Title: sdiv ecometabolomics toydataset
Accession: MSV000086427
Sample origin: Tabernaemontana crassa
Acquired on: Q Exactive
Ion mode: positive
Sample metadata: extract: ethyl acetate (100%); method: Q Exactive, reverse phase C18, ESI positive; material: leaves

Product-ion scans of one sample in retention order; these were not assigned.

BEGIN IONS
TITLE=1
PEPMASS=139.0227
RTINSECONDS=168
56.966 35
76.999 6
79.022 5
86.005 23
95.010 9
107.001 27
116.006 100
125.011 12
END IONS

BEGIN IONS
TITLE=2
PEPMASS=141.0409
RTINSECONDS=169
56.966 5
76.999 22
79.022 5
86.004 100
95.009 37
109.020 6
END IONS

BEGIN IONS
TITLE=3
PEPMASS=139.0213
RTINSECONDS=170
56.966 36
76.999 5
79.022 5
86.004 20
95.009 9
107.000 26
116.006 100
125.011 11
END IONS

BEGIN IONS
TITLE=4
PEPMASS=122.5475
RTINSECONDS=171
56.966 30
70.013 15
79.019 100
81.018 9
88.024 47
END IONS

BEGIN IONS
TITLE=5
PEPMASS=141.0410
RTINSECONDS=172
56.966 5
76.999 22
79.022 5
86.004 100
95.009 37
109.020 5
END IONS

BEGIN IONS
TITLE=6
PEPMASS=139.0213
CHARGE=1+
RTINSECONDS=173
56.966 38
76.999 5
79.022 5
86.004 23
95.009 11
107.000 21
116.006 100
125.011 11
END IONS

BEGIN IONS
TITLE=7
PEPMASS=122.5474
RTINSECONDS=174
56.966 30
70.013 17
79.019 100
81.018 11
88.024 49
END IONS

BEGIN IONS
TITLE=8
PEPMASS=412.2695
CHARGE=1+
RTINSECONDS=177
64.952 6
99.045 36
141.011 6
316.724 6
349.198 9
368.191 6
382.676 14
382.720 19
412.269 100
END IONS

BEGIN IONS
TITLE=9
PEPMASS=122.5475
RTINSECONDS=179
56.966 32
70.013 13
79.019 100
81.018 11
88.024 62
END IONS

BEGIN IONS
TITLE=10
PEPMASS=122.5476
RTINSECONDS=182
56.966 31
70.013 15
79.019 100
81.018 9
88.024 47
END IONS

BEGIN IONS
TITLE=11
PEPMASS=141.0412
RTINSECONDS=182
56.966 5
76.999 21
79.022 5
86.004 100
95.010 38
109.020 6
END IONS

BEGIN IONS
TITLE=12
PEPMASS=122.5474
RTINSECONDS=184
56.966 30
70.013 14
79.018 100
81.017 9
88.024 47
END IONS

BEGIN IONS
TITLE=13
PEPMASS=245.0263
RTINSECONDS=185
84.960 82
102.970 8
162.973 41
180.984 100
198.994 14
END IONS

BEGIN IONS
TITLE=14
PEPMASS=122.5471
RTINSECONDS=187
56.966 31
70.014 15
79.019 100
81.018 9
88.024 48
END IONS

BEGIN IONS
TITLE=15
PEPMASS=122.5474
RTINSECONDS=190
56.966 31
70.013 16
79.019 100
81.018 8
88.024 47
END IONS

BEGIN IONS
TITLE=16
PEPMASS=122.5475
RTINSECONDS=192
56.966 30
70.013 16
79.019 100
81.018 7
88.024 45
END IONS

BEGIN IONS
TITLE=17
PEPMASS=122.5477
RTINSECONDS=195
56.966 31
70.014 16
79.019 100
81.018 8
88.024 46
END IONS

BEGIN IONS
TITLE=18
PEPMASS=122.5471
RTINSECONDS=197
56.966 29
70.013 16
79.019 100
81.018 8
88.024 47
END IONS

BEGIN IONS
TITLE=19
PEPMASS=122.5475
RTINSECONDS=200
56.966 29
70.013 15
79.019 100
81.018 8
88.024 48
END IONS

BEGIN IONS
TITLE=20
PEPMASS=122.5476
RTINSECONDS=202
56.966 30
70.013 15
79.019 100
81.018 8
88.024 47
END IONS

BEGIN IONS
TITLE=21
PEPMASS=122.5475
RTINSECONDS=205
56.966 32
70.014 13
79.019 100
81.018 9
88.024 59
END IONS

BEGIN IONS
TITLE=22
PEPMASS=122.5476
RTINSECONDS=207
56.966 33
70.013 13
79.019 100
81.018 8
88.024 62
END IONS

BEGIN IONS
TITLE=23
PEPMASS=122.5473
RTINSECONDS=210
56.966 33
70.013 13
79.019 100
81.018 8
88.024 58
END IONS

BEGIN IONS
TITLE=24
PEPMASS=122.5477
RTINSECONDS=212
56.966 30
70.014 16
79.019 100
81.018 10
88.024 48
END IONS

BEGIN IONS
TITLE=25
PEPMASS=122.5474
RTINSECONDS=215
56.966 29
70.013 14
79.019 100
81.018 9
88.024 48
END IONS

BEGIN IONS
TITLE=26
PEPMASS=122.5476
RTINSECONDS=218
56.966 30
70.013 16
79.019 100
81.018 6
88.024 46
END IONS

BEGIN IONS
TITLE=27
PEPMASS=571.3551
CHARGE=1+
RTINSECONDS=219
203.143 12
219.175 100
351.171 6
353.186 8
571.355 77
END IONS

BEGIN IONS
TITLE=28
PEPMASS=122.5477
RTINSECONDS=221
56.966 29
70.014 15
79.019 100
81.018 6
88.024 46
END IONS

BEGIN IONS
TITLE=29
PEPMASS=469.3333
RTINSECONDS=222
95.086 42
107.086 55
109.102 51
119.086 35
133.101 39
135.117 35
161.133 35
405.316 46
433.310 41
451.324 100
END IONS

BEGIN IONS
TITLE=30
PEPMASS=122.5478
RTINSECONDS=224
56.966 31
70.014 13
79.019 100
81.018 7
88.024 58
END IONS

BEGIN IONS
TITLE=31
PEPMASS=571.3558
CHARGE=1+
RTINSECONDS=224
203.144 15
219.175 100
353.187 6
571.355 92
END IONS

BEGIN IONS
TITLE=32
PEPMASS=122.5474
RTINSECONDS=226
56.966 31
70.013 16
79.019 100
81.018 6
88.024 46
END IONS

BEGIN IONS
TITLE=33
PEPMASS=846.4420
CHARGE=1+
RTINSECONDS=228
69.034 5
107.086 9
119.086 100
135.080 36
281.138 5
415.211 37
END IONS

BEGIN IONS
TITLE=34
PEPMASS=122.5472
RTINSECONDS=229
56.966 29
70.013 16
79.019 100
81.018 7
88.024 46
END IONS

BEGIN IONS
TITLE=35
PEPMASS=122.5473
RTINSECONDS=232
56.966 28
70.013 15
79.019 100
81.018 8
88.024 46
END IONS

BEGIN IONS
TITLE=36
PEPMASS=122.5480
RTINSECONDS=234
56.966 32
70.014 14
79.019 100
81.018 8
88.024 59
END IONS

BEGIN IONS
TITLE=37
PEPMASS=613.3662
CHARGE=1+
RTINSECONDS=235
203.144 17
219.175 100
395.196 5
613.365 72
END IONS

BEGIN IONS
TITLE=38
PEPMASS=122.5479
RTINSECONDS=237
56.966 30
70.014 16
79.019 100
81.018 6
88.024 47
END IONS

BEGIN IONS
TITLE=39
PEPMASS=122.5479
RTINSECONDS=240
56.966 30
70.013 14
79.019 100
81.018 6
88.024 48
END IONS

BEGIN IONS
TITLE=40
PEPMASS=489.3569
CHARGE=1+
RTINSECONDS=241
95.087 50
107.087 44
109.102 42
119.087 43
121.102 100
133.102 40
147.118 59
175.149 47
453.338 62
471.350 94
END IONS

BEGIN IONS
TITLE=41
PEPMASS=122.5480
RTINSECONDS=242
56.966 30
70.014 15
79.019 100
81.018 7
88.024 48
END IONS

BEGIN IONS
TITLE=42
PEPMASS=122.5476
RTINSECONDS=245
56.966 30
70.013 16
79.019 100
81.018 7
88.024 48
END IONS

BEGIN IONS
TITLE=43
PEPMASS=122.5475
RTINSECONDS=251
56.966 30
70.013 15
79.019 100
81.018 7
88.024 50
END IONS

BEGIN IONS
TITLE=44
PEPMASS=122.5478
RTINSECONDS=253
56.966 31
70.014 15
79.019 100
81.018 7
88.024 49
END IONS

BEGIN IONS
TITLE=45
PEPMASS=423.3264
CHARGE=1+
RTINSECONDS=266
81.071 26
95.086 35
107.086 26
121.101 22
189.164 100
215.144 32
267.174 32
271.206 25
405.315 48
423.321 68
END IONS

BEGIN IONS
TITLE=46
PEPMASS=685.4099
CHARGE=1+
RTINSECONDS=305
95.086 7
107.086 4
121.102 4
133.102 4
161.133 4
215.181 6
229.196 4
231.064 89
477.335 18
685.410 100
END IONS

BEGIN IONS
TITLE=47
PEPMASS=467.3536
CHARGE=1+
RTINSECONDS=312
95.086 37
107.087 54
135.117 49
161.134 50
227.180 36
253.196 57
267.212 35
293.229 42
389.321 100
407.333 75
END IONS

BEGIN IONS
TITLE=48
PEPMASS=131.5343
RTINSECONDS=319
88.005 100
97.011 68
111.021 5
115.965 15
116.973 6
END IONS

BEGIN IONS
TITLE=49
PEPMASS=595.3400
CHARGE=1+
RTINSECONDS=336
261.080 19
280.099 30
294.077 46
449.238 28
451.254 18
465.268 29
467.285 100
487.311 18
510.327 91
531.301 23
END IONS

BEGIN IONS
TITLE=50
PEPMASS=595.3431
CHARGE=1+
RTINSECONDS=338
245.048 16
261.079 22
280.098 22
294.077 45
449.239 33
465.267 26
467.284 100
510.327 97
554.351 15
595.341 65
END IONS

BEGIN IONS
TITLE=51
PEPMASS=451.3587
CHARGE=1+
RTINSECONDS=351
81.071 25
95.086 39
161.133 38
175.149 23
187.148 24
201.165 33
215.181 25
253.196 25
391.337 99
451.365 100
END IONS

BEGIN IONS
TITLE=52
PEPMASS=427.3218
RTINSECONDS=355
95.086 12
109.102 9
135.117 10
187.112 10
205.159 9
243.175 9
339.270 10
340.277 22
381.316 47
427.317 100
END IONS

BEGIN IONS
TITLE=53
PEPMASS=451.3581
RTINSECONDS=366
81.071 19
95.086 35
121.102 27
137.133 19
161.133 28
187.149 22
201.164 30
253.195 28
391.337 97
451.364 100
END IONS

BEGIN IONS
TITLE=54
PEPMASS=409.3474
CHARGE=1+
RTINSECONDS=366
81.071 37
95.086 58
107.086 44
109.102 41
119.086 31
121.102 46
135.117 46
147.117 34
161.133 36
191.180 100
END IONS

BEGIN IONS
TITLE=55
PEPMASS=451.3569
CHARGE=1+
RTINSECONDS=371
81.071 70
95.086 81
119.086 60
121.101 50
133.101 56
135.117 56
149.133 61
163.148 100
255.211 60
391.335 81
END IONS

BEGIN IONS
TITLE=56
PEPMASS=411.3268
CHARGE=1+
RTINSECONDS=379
69.071 39
81.071 22
83.086 20
95.086 37
137.133 25
173.097 70
175.113 18
191.107 74
393.313 27
411.322 100
END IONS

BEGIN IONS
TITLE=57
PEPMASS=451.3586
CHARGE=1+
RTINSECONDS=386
81.071 23
95.086 48
107.086 30
121.102 26
163.148 31
175.149 28
201.164 23
215.180 26
253.197 25
391.335 100
END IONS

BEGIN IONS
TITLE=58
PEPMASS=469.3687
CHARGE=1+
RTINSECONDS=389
95.086 28
119.086 28
161.133 32
163.149 33
241.196 66
301.217 33
391.337 37
409.348 97
451.360 36
469.375 100
END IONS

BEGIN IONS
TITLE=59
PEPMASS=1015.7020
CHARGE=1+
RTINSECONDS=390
459.325 57
519.346 100
1015.705 16
END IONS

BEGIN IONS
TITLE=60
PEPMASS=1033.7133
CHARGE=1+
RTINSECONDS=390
459.325 16
477.336 4
519.346 14
537.357 100
1033.714 15
END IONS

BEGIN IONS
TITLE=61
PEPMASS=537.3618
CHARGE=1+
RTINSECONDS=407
121.063 20
137.058 6
363.267 98
382.676 7
382.717 7
433.347 25
459.323 34
477.335 22
492.356 6
519.346 100
END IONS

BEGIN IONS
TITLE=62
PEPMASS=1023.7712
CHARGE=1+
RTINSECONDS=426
505.370 96
523.381 100
1023.773 17
END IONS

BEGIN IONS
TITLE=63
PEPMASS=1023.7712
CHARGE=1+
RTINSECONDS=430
505.370 80
523.381 100
1023.773 16
END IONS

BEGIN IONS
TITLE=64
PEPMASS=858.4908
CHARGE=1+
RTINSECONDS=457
111.045 4
119.087 100
129.056 4
133.066 7
135.082 5
213.009 4
214.989 8
229.004 15
427.255 37
573.315 21
END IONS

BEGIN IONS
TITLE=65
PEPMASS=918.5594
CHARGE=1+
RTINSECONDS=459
382.679 14
382.722 13
446.179 18
475.219 41
489.234 46
531.245 38
547.239 16
591.266 48
885.560 63
918.558 100
END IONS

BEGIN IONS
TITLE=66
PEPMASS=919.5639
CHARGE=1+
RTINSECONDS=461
190.134 4
460.192 4
473.204 4
474.200 5
531.246 6
591.266 15
676.291 6
677.294 19
886.569 4
919.561 100
END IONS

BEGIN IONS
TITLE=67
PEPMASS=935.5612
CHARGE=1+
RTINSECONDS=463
382.681 11
382.726 12
382.778 5
445.170 7
446.175 6
459.184 7
475.219 5
873.533 5
902.563 100
935.562 30
END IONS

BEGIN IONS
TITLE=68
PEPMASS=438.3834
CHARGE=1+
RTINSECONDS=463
89.061 89
116.111 4
116.942 4
133.087 50
151.098 5
164.154 4
239.151 100
421.355 8
433.344 4
END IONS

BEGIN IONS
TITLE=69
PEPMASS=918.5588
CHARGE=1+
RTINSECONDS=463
445.167 11
459.186 31
473.203 14
475.218 13
501.195 17
533.224 16
561.218 23
676.295 51
885.557 9
918.558 100
END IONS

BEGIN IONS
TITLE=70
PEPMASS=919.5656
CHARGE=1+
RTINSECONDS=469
76.018 5
382.671 15
382.715 19
382.770 7
459.223 9
593.276 8
691.318 44
919.565 100
END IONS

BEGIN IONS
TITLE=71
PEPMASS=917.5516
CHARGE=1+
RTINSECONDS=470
382.690 15
382.733 10
473.196 6
474.212 36
475.218 8
506.236 13
533.224 20
534.237 6
620.268 15
917.551 100
END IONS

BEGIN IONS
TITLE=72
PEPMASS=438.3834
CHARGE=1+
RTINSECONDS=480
89.061 100
133.087 48
239.151 93
382.674 9
382.718 6
421.356 6
END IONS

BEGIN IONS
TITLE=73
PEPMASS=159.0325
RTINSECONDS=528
55.936 95
72.939 24
79.023 100
81.019 91
90.949 19
107.952 17
128.952 96
135.947 43
146.963 57
153.957 36
END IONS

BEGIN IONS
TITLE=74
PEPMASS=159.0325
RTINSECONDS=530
55.936 99
72.939 26
79.023 96
81.019 100
88.970 16
90.949 20
128.952 96
135.947 50
146.963 53
153.957 34
END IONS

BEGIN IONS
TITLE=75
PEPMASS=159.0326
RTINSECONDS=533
55.936 100
72.939 29
79.023 75
81.019 74
90.949 19
107.952 16
128.952 96
135.947 47
146.963 47
153.957 33
END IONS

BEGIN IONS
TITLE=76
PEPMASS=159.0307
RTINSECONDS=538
55.935 100
72.938 24
79.022 88
81.018 85
90.948 22
125.961 14
128.951 90
135.945 48
146.961 53
153.956 36
END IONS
